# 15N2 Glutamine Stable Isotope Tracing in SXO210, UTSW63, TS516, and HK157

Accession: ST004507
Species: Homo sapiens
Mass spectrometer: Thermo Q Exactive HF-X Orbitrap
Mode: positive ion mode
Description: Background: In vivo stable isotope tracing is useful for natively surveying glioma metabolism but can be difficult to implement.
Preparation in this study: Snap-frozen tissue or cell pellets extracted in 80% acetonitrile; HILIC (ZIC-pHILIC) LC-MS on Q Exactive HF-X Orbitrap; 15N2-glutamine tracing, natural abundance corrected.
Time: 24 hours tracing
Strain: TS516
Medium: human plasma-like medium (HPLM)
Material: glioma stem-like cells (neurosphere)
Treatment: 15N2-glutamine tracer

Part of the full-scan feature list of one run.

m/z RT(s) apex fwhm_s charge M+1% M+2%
300.861 432 3.5e4 13 - - -
207.158 432 2.4e4 18 - - -
280.008 433 2.0e5 7 - - -
395.169 433 1.3e5 6 - - -
273.999 433 1.1e5 7 - - -
417.150 433 1.1e5 6 - - -
224.842 433 9.3e4 3 - - -
439.133 433 8.9e4 5 - - -
315.984 433 8.6e4 8 - - -
199.085 433 7.1e4 7 - - -
786.161 433 7.0e4 11 1 33 -
276.065 433 6.2e4 7 - - -
461.114 433 6.1e4 6 - - -
210.079 433 6.0e4 14 - - -
477.089 433 5.7e4 6 - - -
408.118 433 5.5e4 6 - - -
430.100 433 5.2e4 7 - - -
321.992 433 4.7e4 6 - - -
343.003 433 4.6e4 7 - - -
337.966 433 3.4e4 8 - - -
439.976 433 3.3e4 5 - - -
353.940 433 3.2e4 5 - - -
72.081 433 3.2e4 15 - - -
298.047 433 3.1e4 8 - - -
331.958 433 3.0e4 7 - - -
213.159 433 2.7e4 21 - - -
149.044 433 2.7e4 9 - - -
195.122 433 2.6e4 12 - - -
310.187 433 2.6e4 7 - - -
264.034 434 1.7e5 9 - - -
185.128 434 1.6e5 7 - - -
295.981 434 1.1e5 8 - - -
205.067 434 8.9e4 8 - - -
385.127 434 8.2e4 9 - - -
402.178 434 8.1e4 111 - - -
248.058 434 7.7e4 44 - - -
371.111 434 5.6e4 7 - - -
373.942 434 4.7e4 7 - - -
290.109 434 4.4e4 14 - - -
317.981 434 4.3e4 6 - - -
